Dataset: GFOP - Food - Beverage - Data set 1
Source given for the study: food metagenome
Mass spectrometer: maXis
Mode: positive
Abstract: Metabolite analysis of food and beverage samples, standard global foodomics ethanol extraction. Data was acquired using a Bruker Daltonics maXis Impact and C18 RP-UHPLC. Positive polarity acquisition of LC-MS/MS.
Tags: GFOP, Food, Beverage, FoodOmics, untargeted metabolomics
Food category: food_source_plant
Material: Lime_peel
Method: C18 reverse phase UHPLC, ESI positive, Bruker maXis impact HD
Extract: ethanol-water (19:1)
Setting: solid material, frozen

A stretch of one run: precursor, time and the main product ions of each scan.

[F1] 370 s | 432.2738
mz[138.089]=47
mz[154.048]=594
mz[155.052]=51
mz[173.132]=43
mz[180.064]=80
mz[210.073]=176
mz[228.084]=999
mz[229.088]=100
mz[257.225]=42
mz[432.273]=666

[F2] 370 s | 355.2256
mz[117.067]=195
mz[131.083]=999
mz[133.098]=203
mz[143.081]=241
mz[145.098]=139
mz[147.116]=117
mz[157.100]=146
mz[159.114]=120
mz[173.130]=289
mz[185.129]=121
mz[197.129]=116
mz[199.144]=87
mz[211.146]=97
mz[213.164]=275
mz[215.178]=82
mz[231.135]=82
mz[245.151]=179
mz[255.210]=100
mz[257.152]=109
mz[273.145]=116
mz[285.147]=143
mz[355.222]=130

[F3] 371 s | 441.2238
mz[121.102]=102
mz[131.081]=98
mz[133.098]=177
mz[145.099]=119
mz[147.115]=237
mz[157.100]=86
mz[159.115]=115
mz[173.132]=172
mz[185.130]=107
mz[187.111]=132
mz[213.163]=162
mz[255.208]=149
mz[269.224]=106
mz[281.227]=137
mz[309.220]=90
mz[327.230]=597
mz[328.228]=88
mz[337.215]=177
mz[355.227]=999
mz[356.227]=155
mz[423.209]=130
mz[441.226]=231

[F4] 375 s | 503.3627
mz[147.042]=825
mz[148.047]=82
mz[202.159]=80
mz[216.175]=208
mz[217.176]=127
mz[218.115]=957
mz[219.116]=127
mz[281.222]=133
mz[284.235]=101
mz[309.221]=137
mz[311.174]=999
mz[312.176]=176
mz[337.209]=173
mz[355.228]=184
mz[365.224]=177
mz[379.235]=105
mz[419.266]=169
mz[420.271]=79
mz[433.283]=148
mz[443.281]=115
mz[501.348]=335
mz[503.361]=858

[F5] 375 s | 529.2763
mz[129.052]=266
mz[147.046]=52
mz[227.052]=81
mz[248.125]=57
mz[423.216]=38
mz[529.277]=999

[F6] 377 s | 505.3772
mz[135.111]=48
mz[147.042]=488
mz[148.045]=52
mz[173.133]=52
mz[187.111]=45
mz[218.116]=552
mz[219.118]=106
mz[255.207]=44
mz[281.225]=101
mz[285.240]=61
mz[309.219]=111
mz[311.173]=999
mz[312.178]=256
mz[327.230]=205
mz[337.215]=71
mz[355.225]=187
mz[415.284]=51
mz[435.296]=61
mz[443.280]=47
mz[502.352]=103
mz[503.353]=126
mz[505.378]=538

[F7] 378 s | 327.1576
mz[137.058]=105
mz[149.057]=90
mz[193.047]=999
mz[194.050]=114

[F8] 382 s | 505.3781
mz[147.042]=358
mz[218.116]=589
mz[219.120]=71
mz[281.226]=58
mz[309.219]=82
mz[311.174]=999
mz[312.177]=204
mz[313.180]=45
mz[327.231]=108
mz[355.224]=79
mz[361.201]=52
mz[435.298]=103
mz[503.358]=79
mz[505.378]=519

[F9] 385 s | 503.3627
mz[147.042]=959
mz[148.046]=141
mz[148.112]=52
mz[202.157]=46
mz[216.172]=58
mz[218.115]=189
mz[219.123]=50
mz[219.181]=52
mz[247.145]=62
mz[288.183]=44
mz[311.177]=44
mz[312.171]=39
mz[340.298]=41
mz[351.204]=69
mz[357.328]=96
mz[358.330]=50
mz[365.222]=95
mz[380.244]=44
mz[434.295]=53
mz[503.363]=999

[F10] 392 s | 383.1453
mz[128.068]=97
mz[131.082]=184
mz[132.090]=97
mz[157.099]=129
mz[159.115]=102
mz[177.077]=94
mz[186.126]=151
mz[200.141]=84
mz[201.161]=193
mz[206.114]=115
mz[219.124]=128
mz[232.130]=999
mz[233.134]=160
mz[246.147]=720
mz[247.150]=205
mz[270.219]=91
mz[272.162]=89
mz[300.193]=125
mz[315.220]=98
mz[351.121]=863
mz[352.122]=164
mz[381.129]=158

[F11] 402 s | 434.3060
mz[107.047]=45
mz[146.096]=55
mz[200.140]=74
mz[214.157]=191
mz[215.163]=64
mz[272.165]=64
mz[284.237]=47
mz[285.242]=41
mz[294.147]=57
mz[318.218]=113
mz[348.191]=90
mz[363.217]=90
mz[432.288]=999
mz[434.301]=80

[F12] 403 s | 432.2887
mz[103.053]=35
mz[107.047]=41
mz[131.044]=53
mz[146.094]=48
mz[147.103]=48
mz[149.057]=29
mz[200.141]=56
mz[214.157]=224
mz[215.165]=74
mz[272.163]=90
mz[284.234]=118
mz[318.219]=155
mz[319.226]=45
mz[348.192]=71
mz[362.208]=68
mz[363.213]=69
mz[364.223]=28
mz[432.288]=999

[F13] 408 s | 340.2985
mz[188.141]=999
mz[189.145]=152
mz[193.047]=261
mz[254.189]=142
mz[255.195]=56
mz[256.206]=82
mz[268.208]=51
mz[338.282]=326
mz[340.298]=198

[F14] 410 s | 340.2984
mz[188.141]=999
mz[189.146]=122
mz[200.141]=66
mz[254.191]=70
mz[256.204]=76
mz[257.210]=46
mz[268.202]=51
mz[338.285]=62
mz[340.300]=162

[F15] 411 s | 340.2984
mz[163.132]=47
mz[172.111]=60
mz[188.141]=999
mz[189.146]=222
mz[200.142]=63
mz[254.191]=70
mz[256.205]=172
mz[257.207]=41
mz[338.283]=435
mz[340.297]=367

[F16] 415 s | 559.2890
mz[203.048]=102
mz[339.176]=999
mz[340.181]=134
mz[341.183]=49
mz[423.155]=59
mz[559.288]=384

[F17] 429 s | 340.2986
mz[81.069]=67
mz[105.068]=117
mz[108.077]=65
mz[120.081]=67
mz[131.083]=151
mz[133.091]=138
mz[162.126]=97
mz[175.130]=64
mz[186.124]=66
mz[188.142]=999
mz[189.145]=116
mz[190.158]=94
mz[201.150]=69
mz[202.157]=978
mz[203.161]=217
mz[215.033]=118
mz[228.170]=68
mz[229.046]=76
mz[256.203]=202
mz[270.216]=102
mz[271.228]=134
mz[340.300]=504

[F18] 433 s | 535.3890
mz[339.247]=44
mz[353.259]=60
mz[383.235]=26
mz[397.248]=20
mz[407.306]=58
mz[408.309]=38
mz[420.364]=50
mz[422.304]=34
mz[451.292]=23
mz[491.402]=116
mz[492.402]=38
mz[517.378]=51
mz[518.363]=216
mz[519.367]=78
mz[533.381]=52
mz[535.388]=999

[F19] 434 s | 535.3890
mz[395.236]=40
mz[407.300]=53
mz[434.273]=43
mz[451.296]=46
mz[491.396]=124
mz[516.345]=57
mz[518.362]=148
mz[519.363]=104
mz[533.371]=103
mz[535.390]=999

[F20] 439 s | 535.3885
mz[218.115]=78
mz[232.035]=51
mz[247.056]=76
mz[311.170]=102
mz[353.254]=86
mz[383.236]=48
mz[397.244]=63
mz[407.301]=99
mz[420.362]=55
mz[422.303]=70
mz[491.394]=134
mz[492.411]=63
mz[517.385]=85
mz[518.365]=191
mz[519.379]=125
mz[535.391]=999

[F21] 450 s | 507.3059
mz[85.101]=40
mz[121.064]=47
mz[133.083]=43
mz[243.117]=33
mz[247.206]=58
mz[291.229]=41
mz[324.323]=69
mz[424.280]=42
mz[461.198]=50
mz[504.289]=56
mz[504.799]=77
mz[505.309]=47
mz[507.305]=999

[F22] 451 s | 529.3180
mz[89.061]=26
mz[133.083]=26
mz[147.078]=23
mz[247.206]=42
mz[291.231]=25
mz[451.232]=22
mz[526.310]=24
mz[529.317]=999

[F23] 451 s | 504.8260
mz[121.063]=999
mz[133.084]=865
mz[147.077]=575
mz[227.004]=473
mz[247.204]=612
mz[291.231]=736
mz[324.331]=462

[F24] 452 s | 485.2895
mz[91.055]=29
mz[121.062]=64
mz[133.087]=39
mz[148.994]=54
mz[199.092]=20
mz[247.204]=59
mz[291.232]=22
mz[331.171]=23
mz[337.276]=33
mz[442.236]=20
mz[451.237]=23
mz[482.280]=122
mz[482.395]=35
mz[482.783]=76
mz[483.285]=57
mz[485.290]=999

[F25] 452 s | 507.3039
mz[121.060]=36
mz[247.199]=45
mz[424.292]=28
mz[451.230]=30
mz[504.293]=77
mz[504.795]=107
mz[505.300]=43
mz[505.801]=25
mz[507.306]=999

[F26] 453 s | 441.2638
mz[89.059]=79
mz[121.062]=339
mz[133.084]=88
mz[147.080]=54
mz[243.120]=62
mz[331.172]=55
mz[395.200]=56
mz[407.198]=60
mz[438.254]=381
mz[438.755]=325
mz[439.258]=53
mz[441.265]=999

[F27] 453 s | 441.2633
mz[71.085]=53
mz[85.103]=55
mz[121.063]=231
mz[133.084]=71
mz[171.064]=69
mz[243.119]=59
mz[247.201]=56
mz[251.073]=50
mz[271.149]=55
mz[277.092]=83
mz[416.241]=62
mz[416.740]=55
mz[438.255]=316
mz[438.755]=214
mz[439.256]=137
mz[441.263]=999

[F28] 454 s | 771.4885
mz[771.488]=999

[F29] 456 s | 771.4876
mz[771.487]=999

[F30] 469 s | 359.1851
mz[162.029]=175
mz[190.024]=353
mz[191.029]=42
mz[208.033]=217
mz[223.058]=999
mz[224.059]=90

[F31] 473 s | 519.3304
mz[69.069]=57
mz[109.100]=52
mz[119.047]=999
mz[120.050]=117
mz[127.037]=80
mz[137.057]=295
mz[145.049]=58
mz[157.100]=76
mz[173.095]=62
mz[187.109]=258
mz[221.080]=50
mz[243.169]=90
mz[244.175]=42
mz[263.090]=401
mz[264.092]=42
mz[281.098]=311
mz[311.235]=69

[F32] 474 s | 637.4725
mz[147.039]=44
mz[218.115]=164
mz[420.360]=172
mz[421.367]=41
mz[635.457]=38
mz[637.474]=999

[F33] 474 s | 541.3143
mz[349.125]=983
mz[350.128]=159
mz[351.131]=42
mz[457.215]=79
mz[471.234]=72
mz[541.313]=999

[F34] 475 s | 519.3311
mz[93.069]=75
mz[119.047]=999
mz[137.059]=296
mz[159.081]=80
mz[159.114]=54
mz[173.093]=109
mz[187.110]=335
mz[188.116]=42
mz[243.174]=83
mz[244.177]=50
mz[263.089]=394
mz[264.095]=62
mz[281.102]=270
mz[282.106]=52
mz[311.237]=104
mz[312.240]=62
mz[473.292]=47

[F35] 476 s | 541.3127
mz[173.078]=102
mz[349.124]=710
mz[350.132]=113
mz[403.174]=36
mz[457.213]=152
mz[458.224]=54
mz[471.235]=58
mz[472.236]=38
mz[539.422]=31
mz[541.314]=999

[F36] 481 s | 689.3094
mz[215.029]=95
mz[224.005]=140
mz[225.014]=185
mz[351.156]=999
mz[352.158]=244
mz[361.140]=398
mz[362.144]=83
mz[369.167]=180
mz[379.150]=64

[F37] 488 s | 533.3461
mz[109.099]=56
mz[119.047]=999
mz[120.051]=106
mz[137.057]=267
mz[138.062]=49
mz[157.100]=60
mz[159.115]=82
mz[173.095]=77
mz[187.110]=210
mz[243.172]=98
mz[244.174]=48
mz[263.089]=204
mz[281.101]=251
mz[311.232]=70
mz[456.345]=69
mz[530.374]=54
mz[531.386]=200

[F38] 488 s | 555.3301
mz[363.141]=959
mz[364.143]=134
mz[471.233]=131
mz[485.250]=90
mz[486.253]=46
mz[555.327]=999

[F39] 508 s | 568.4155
mz[281.294]=70
mz[282.279]=254
mz[283.282]=60
mz[299.301]=34
mz[309.322]=32
mz[310.309]=267
mz[311.314]=56
mz[327.335]=47
mz[416.260]=75
mz[430.270]=81
mz[431.270]=30
mz[484.317]=66
mz[485.325]=30
mz[566.395]=100
mz[568.413]=999

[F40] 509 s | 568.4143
mz[281.293]=79
mz[282.278]=373
mz[283.281]=51
mz[299.302]=71
mz[309.324]=82
mz[310.308]=333
mz[311.313]=135
mz[327.336]=59
mz[416.269]=47
mz[430.272]=47
mz[484.317]=101
mz[485.318]=39
mz[566.397]=120
mz[568.412]=999

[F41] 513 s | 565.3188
mz[147.102]=149
mz[158.104]=100
mz[186.028]=93
mz[187.150]=96
mz[238.156]=118
mz[266.189]=123
mz[279.091]=172
mz[281.294]=232
mz[282.278]=999
mz[283.279]=92
mz[299.302]=297
mz[309.325]=142
mz[310.306]=902
mz[311.318]=159
mz[327.336]=280
mz[350.282]=135
mz[413.204]=234
mz[430.274]=138
mz[565.321]=913

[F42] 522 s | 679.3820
mz[119.046]=93
mz[123.115]=54
mz[145.099]=48
mz[147.042]=999
mz[148.047]=91
mz[159.114]=41
mz[165.053]=69
mz[173.131]=93
mz[174.099]=83
mz[187.111]=635
mz[187.146]=52
mz[188.113]=108
mz[225.167]=43
mz[227.178]=47
mz[242.159]=58
mz[243.173]=589
mz[244.177]=81
mz[311.234]=210
mz[351.144]=79

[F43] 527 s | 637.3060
mz[147.113]=53
mz[239.046]=62
mz[337.023]=290
mz[393.085]=401
mz[394.084]=53
mz[469.125]=62
mz[525.179]=273
mz[581.240]=999
mz[582.246]=297
mz[583.254]=57
mz[637.305]=227

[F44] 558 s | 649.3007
mz[529.220]=53
mz[547.270]=85
mz[575.266]=354
mz[576.268]=187
mz[577.278]=119
mz[621.299]=71
mz[649.300]=999

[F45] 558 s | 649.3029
mz[447.206]=22
mz[475.216]=36
mz[487.212]=32
mz[501.227]=21
mz[529.224]=23
mz[547.252]=43
mz[548.233]=17
mz[548.267]=27
mz[549.285]=26
mz[575.265]=410
mz[576.266]=160
mz[577.278]=75
mz[578.279]=18
mz[593.274]=17
mz[603.261]=29
mz[604.266]=18
mz[621.303]=64
mz[622.270]=17
mz[622.307]=45
mz[649.303]=999

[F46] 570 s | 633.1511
mz[223.062]=81
mz[224.063]=52
mz[225.056]=61
mz[227.034]=39
mz[281.046]=30
mz[285.008]=52
mz[286.003]=21
mz[287.007]=41
mz[299.065]=42
mz[300.061]=41
mz[301.059]=66
mz[355.069]=122
mz[356.070]=89
mz[357.066]=145
mz[358.067]=50
mz[359.025]=31
mz[360.023]=25
mz[361.021]=50
mz[372.111]=24
mz[373.103]=23
mz[374.101]=24
mz[633.150]=999

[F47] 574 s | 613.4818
mz[81.068]=74
mz[107.084]=69
mz[109.100]=75
mz[131.082]=60
mz[133.099]=102
mz[135.116]=93
mz[145.099]=64
mz[147.115]=60
mz[159.116]=94
mz[161.129]=90
mz[201.162]=69
mz[259.203]=106
mz[261.218]=266
mz[317.244]=62
mz[333.243]=64
mz[335.255]=526
mz[336.261]=106
mz[337.271]=145
mz[539.448]=60
mz[595.473]=136
mz[596.475]=74
mz[613.484]=999

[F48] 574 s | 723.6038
mz[148.996]=5
mz[599.507]=8
mz[723.602]=999

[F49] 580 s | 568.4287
mz[119.084]=464
mz[131.084]=301
mz[133.099]=605
mz[143.082]=327
mz[145.099]=999
mz[147.114]=397
mz[157.099]=574
mz[159.114]=363
mz[171.116]=407
mz[173.130]=392
mz[175.147]=447
mz[183.116]=394
mz[185.131]=476
mz[197.131]=579
mz[209.132]=424
mz[211.146]=411
mz[223.149]=301
mz[282.276]=419
mz[310.311]=346
mz[338.260]=496
mz[476.366]=364
mz[568.429]=381

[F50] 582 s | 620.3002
mz[125.989]=45
mz[289.941]=48
mz[331.956]=68
mz[351.957]=68
mz[393.968]=185
mz[413.976]=163
mz[415.969]=108
mz[455.989]=162
mz[457.986]=64
mz[459.221]=46
mz[460.224]=52
mz[461.231]=48
mz[475.993]=186
mz[477.989]=453
mz[478.989]=62
mz[540.006]=999
mz[541.008]=108
mz[558.016]=305
mz[561.287]=440
mz[562.290]=134
mz[593.277]=82
mz[620.296]=56

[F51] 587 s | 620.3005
mz[393.969]=49
mz[455.984]=42
mz[459.217]=42
mz[460.224]=44
mz[461.233]=46
mz[475.995]=43
mz[477.988]=82
mz[540.006]=221
mz[558.018]=97
mz[561.286]=999
mz[562.289]=350
mz[563.293]=68
mz[593.279]=48
mz[620.300]=58

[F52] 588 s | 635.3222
mz[447.218]=13
mz[459.217]=31
mz[460.221]=15
mz[461.228]=15
mz[462.235]=10
mz[517.262]=10
mz[533.260]=17
mz[534.287]=11
mz[561.287]=175
mz[562.293]=51
mz[563.300]=69
mz[564.302]=24
mz[565.317]=10
mz[589.275]=19
mz[607.294]=22
mz[608.332]=10
mz[635.324]=999

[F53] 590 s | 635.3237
mz[459.218]=16
mz[460.225]=14
mz[461.231]=15
mz[533.252]=17
mz[534.261]=10
mz[561.286]=231
mz[562.289]=88
mz[563.299]=78
mz[564.304]=28
mz[589.280]=12
mz[607.293]=24
mz[635.324]=999

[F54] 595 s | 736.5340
mz[482.305]=10
mz[734.550]=6
mz[736.535]=999

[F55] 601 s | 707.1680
mz[223.061]=65
mz[224.063]=24
mz[225.041]=26
mz[281.053]=31
mz[285.009]=44
mz[287.008]=30
mz[299.059]=78
mz[300.062]=31
mz[301.061]=44
mz[355.067]=85
mz[356.069]=91
mz[357.067]=84
mz[359.032]=48
mz[360.028]=25
mz[361.029]=32
mz[362.030]=26
mz[431.082]=24
mz[578.518]=27
mz[707.170]=999

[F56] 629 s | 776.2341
mz[167.051]=71
mz[184.073]=93
mz[223.064]=281
mz[281.048]=116
mz[285.009]=183
mz[286.005]=58
mz[297.082]=99
mz[299.059]=328
mz[300.058]=90
mz[341.016]=110
mz[355.068]=999
mz[356.071]=304
mz[357.063]=196
mz[359.028]=306
mz[360.027]=144
mz[361.025]=63
mz[371.101]=340
mz[372.102]=130
mz[415.035]=62
mz[429.088]=249
mz[430.090]=86
mz[431.083]=79

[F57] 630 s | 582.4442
mz[93.069]=251
mz[119.084]=484
mz[121.099]=264
mz[133.099]=350
mz[137.094]=499
mz[143.084]=315
mz[145.100]=999
mz[147.115]=272
mz[157.098]=373
mz[159.114]=362
mz[171.115]=448
mz[173.131]=426
mz[175.145]=430
mz[183.115]=442
mz[185.130]=415
mz[197.129]=283
mz[199.144]=276
mz[209.130]=454
mz[211.146]=298
mz[324.291]=299
mz[338.258]=442
mz[430.319]=456

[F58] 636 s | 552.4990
mz[250.251]=90
mz[262.252]=579
mz[263.256]=121
mz[280.260]=98
mz[550.629]=999

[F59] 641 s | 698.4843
mz[123.117]=70
mz[183.040]=80
mz[313.271]=61
mz[573.484]=78
mz[575.455]=64
mz[575.506]=498
mz[576.506]=206
mz[601.519]=59
mz[698.489]=999

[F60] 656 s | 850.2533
mz[149.043]=80
mz[167.054]=60
mz[223.062]=195
mz[225.040]=65
mz[281.048]=117
mz[285.009]=171
mz[297.081]=124
mz[299.062]=376
mz[300.060]=83
mz[341.018]=80
mz[355.070]=999
mz[356.069]=314
mz[357.068]=202
mz[359.028]=291
mz[360.026]=82
mz[361.024]=73
mz[371.099]=367
mz[372.100]=123
mz[373.096]=117
mz[429.089]=231
mz[430.085]=64
mz[445.117]=92

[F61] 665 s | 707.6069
mz[705.496]=55
mz[705.595]=59
mz[705.995]=48
mz[707.607]=999

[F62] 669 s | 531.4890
mz[318.795]=31
mz[336.800]=27
mz[379.803]=28
mz[408.781]=26
mz[531.487]=999

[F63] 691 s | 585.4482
mz[529.393]=46
mz[585.449]=999
